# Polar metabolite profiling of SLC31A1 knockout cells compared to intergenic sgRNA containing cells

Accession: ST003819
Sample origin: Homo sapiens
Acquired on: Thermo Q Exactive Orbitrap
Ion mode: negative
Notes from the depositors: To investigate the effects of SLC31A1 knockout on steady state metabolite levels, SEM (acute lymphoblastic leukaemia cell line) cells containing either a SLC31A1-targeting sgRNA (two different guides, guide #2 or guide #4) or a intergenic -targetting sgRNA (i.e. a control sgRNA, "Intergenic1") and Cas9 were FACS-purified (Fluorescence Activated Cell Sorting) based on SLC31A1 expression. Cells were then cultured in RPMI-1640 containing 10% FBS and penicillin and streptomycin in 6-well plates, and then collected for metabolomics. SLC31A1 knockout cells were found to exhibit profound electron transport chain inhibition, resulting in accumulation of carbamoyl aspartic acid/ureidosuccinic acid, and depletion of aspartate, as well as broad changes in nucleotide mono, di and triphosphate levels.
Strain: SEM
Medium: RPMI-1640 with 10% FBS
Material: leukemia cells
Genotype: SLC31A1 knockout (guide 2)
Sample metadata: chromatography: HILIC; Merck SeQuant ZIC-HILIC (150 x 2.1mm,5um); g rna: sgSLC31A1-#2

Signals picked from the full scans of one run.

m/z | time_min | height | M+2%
289.982 | 6.22 | 2.6e5 | -
274.000 | 6.22 | 2.2e5 | -
199.170 | 6.22 | 1.9e5 | -
426.955 | 6.24 | 1.4e6 | -
154.014 | 6.24 | 2.0e5 | -
394.750 | 6.26 | 1.0e6 | -
394.900 | 6.26 | 3.7e5 | -
322.980 | 6.26 | 2.7e5 | -
229.958 | 6.26 | 2.4e5 | -
111.994 | 6.26 | 1.9e5 | -
813.926 | 6.28 | 9.1e5 | -
198.041 | 6.28 | 3.0e5 | -
593.959 | 6.28 | 2.8e5 | -
122.025 | 6.28 | 2.1e5 | -
394.763 | 6.30 | 1.2e6 | -
84.332 | 6.30 | 2.0e5 | -
394.882 | 6.32 | 4.4e5 | -
394.907 | 6.32 | 3.7e5 | -
148.044 | 6.32 | 2.9e5 | -
115.076 | 6.32 | 2.3e5 | -
203.083 | 6.34 | 4.5e5 | -
394.743 | 6.36 | 2.9e5 | -
815.922 | 6.36 | 1.8e5 | -
223.025 | 6.36 | 1.2e5 | -
154.058 | 6.38 | 8.8e5 | -
169.008 | 6.38 | 3.5e5 | -
244.007 | 6.38 | 1.5e5 | -
230.982 | 6.40 | 2.1e5 | -
108.003 | 6.43 | 3.0e5 | -
228.978 | 6.43 | 1.6e5 | -
197.994 | 6.47 | 4.8e5 | -
222.982 | 6.47 | 2.2e5 | -
834.905 | 6.49 | 4.8e5 | -
111.009 | 6.49 | 4.3e5 | -
395.052 | 6.53 | 2.3e5 | -
197.995 | 6.55 | 4.8e5 | -
366.971 | 6.55 | 4.2e5 | -
154.003 | 6.55 | 3.5e5 | -
394.885 | 6.55 | 1.6e5 | -
399.959 | 6.55 | 1.1e5 | -
